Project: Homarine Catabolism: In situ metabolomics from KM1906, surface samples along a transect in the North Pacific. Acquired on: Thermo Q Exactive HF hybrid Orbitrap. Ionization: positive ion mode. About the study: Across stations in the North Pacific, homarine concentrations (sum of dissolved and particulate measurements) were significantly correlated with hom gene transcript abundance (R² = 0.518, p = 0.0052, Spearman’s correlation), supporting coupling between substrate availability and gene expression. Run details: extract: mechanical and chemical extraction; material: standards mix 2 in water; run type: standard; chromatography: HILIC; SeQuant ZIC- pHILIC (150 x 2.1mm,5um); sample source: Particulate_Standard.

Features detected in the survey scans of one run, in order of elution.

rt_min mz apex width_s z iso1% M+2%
13.79 212.938 2.8e4 6 - - -
13.80 372.545 1.8e5 16 - - -
13.80 101.028 5.2e4 28 - - -
13.80 508.004 3.1e4 22 - - -
13.82 766.053 9.5e4 19 1 35 -
13.82 397.972 3.2e4 23 - - -
13.82 85.051 3.0e4 19 - - -
13.82 124.059 3.0e4 15 - - -
13.83 746.088 5.4e4 15 - - -
13.83 343.154 4.3e4 59 - - -
13.83 130.086 3.9e4 58 - - -
13.83 141.014 2.9e4 34 - - -
13.83 96.056 2.8e4 8 - - -
13.85 167.107 3.1e4 13 - - -
13.85 215.019 2.9e4 22 - - -
13.86 125.020 9.3e4 86 - - -
13.86 83.018 6.8e4 30 - - -
13.86 373.047 5.6e4 24 - - -
13.86 290.269 3.9e4 80 - - -
13.86 496.918 3.4e4 10 - - -
13.86 203.981 3.2e4 13 - - -
13.88 183.035 3.9e4 7 - - -
13.88 134.999 3.7e4 43 - - -
13.88 96.056 2.9e4 5 - - -
13.89 97.029 3.5e4 7 - - -
13.91 227.024 2.9e4 19 - - -
13.94 245.008 1.3e5 20 - - -
13.94 360.181 4.5e4 11 - - -
13.94 209.154 2.8e4 18 - - -
13.94 234.185 2.8e4 6 - - -
13.96 101.060 3.3e4 25 - - -
13.96 151.096 2.8e4 7 - - -
13.96 172.116 2.8e4 13 - - -
13.97 212.986 3.3e4 11 - - -
13.99 145.028 2.9e4 11 - - -
14.00 105.045 4.8e4 19 - - -
14.00 101.028 4.2e4 18 - - -
14.00 102.128 3.1e4 45 - - -
14.00 126.066 2.9e4 13 - - -
14.02 416.979 3.3e4 29 - - -
14.02 221.992 3.1e4 11 - - -
14.02 350.017 2.7e4 8 - - -
14.05 298.059 4.1e4 21 - - -
14.05 239.964 3.4e4 7 - - -
14.05 106.038 2.9e4 38 - - -
14.06 394.007 2.8e4 14 - - -
14.08 346.055 1.2e5 13 - - -
14.09 242.977 6.2e4 19 - - -
14.09 307.585 4.2e4 18 - - -
14.09 187.126 3.6e4 8 - - -
14.09 297.049 2.9e4 16 - - -
14.09 67.042 2.8e4 52 - - -
14.11 256.030 1.3e5 19 - - -
14.11 260.987 4.0e4 19 - - -
14.11 754.097 3.6e4 12 - - -
14.11 172.153 2.8e4 15 - - -
14.11 473.964 2.7e4 4 - - -
14.12 614.163 1.3e5 15 - - -
14.12 221.008 1.3e5 22 - - -
14.12 772.109 6.5e4 16 - - -
14.12 204.995 6.1e4 22 - - -
14.12 126.035 4.2e4 89 - - -
14.12 187.000 4.1e4 25 - - -
14.12 318.068 3.1e4 11 - - -
14.12 304.978 2.9e4 11 - - -
14.12 299.054 2.7e4 13 - - -
14.14 297.057 1.6e5 19 - - -
14.14 307.083 1.1e5 14 - - -
14.15 274.041 5.8e4 18 - - -
14.15 218.003 2.8e4 11 - - -
14.17 284.004 8.6e4 25 - - -
14.17 635.129 7.0e4 17 1 47 -
14.17 693.107 6.1e4 17 - - -
14.17 615.158 5.8e4 14 - - -
14.17 260.001 5.7e4 24 - - -
14.17 203.998 4.3e4 22 - - -
14.17 346.556 3.7e4 10 - - -
14.17 84.064 3.7e4 83 - - -
14.18 224.979 8.4e4 25 - - -
14.18 282.970 4.3e4 26 - - -
14.18 101.028 3.6e4 19 - - -
14.20 348.967 5.2e4 25 - - -
14.20 285.005 3.9e4 9 - - -
14.20 142.123 3.9e4 77 - - -
14.20 229.199 2.9e4 5 - - -
14.21 218.975 8.3e4 23 - - -
14.21 258.955 3.7e4 19 - - -
14.21 145.934 3.0e4 41 - - -
14.23 139.123 3.8e4 54 - - -
14.23 299.981 3.1e4 22 - - -
14.23 73.066 3.0e4 26 - - -
14.24 473.964 4.2e4 7 - - -
14.24 76.076 3.3e4 30 - - -
14.26 262.050 2.9e4 23 - - -
14.27 123.396 3.0e4 24 - - -
14.29 141.014 2.8e4 14 - - -
14.30 145.028 3.7e4 10 - - -
14.30 355.934 3.2e4 12 - - -
14.32 70.066 1.1e5 27 - - -
14.32 95.061 1.1e5 21 - - -
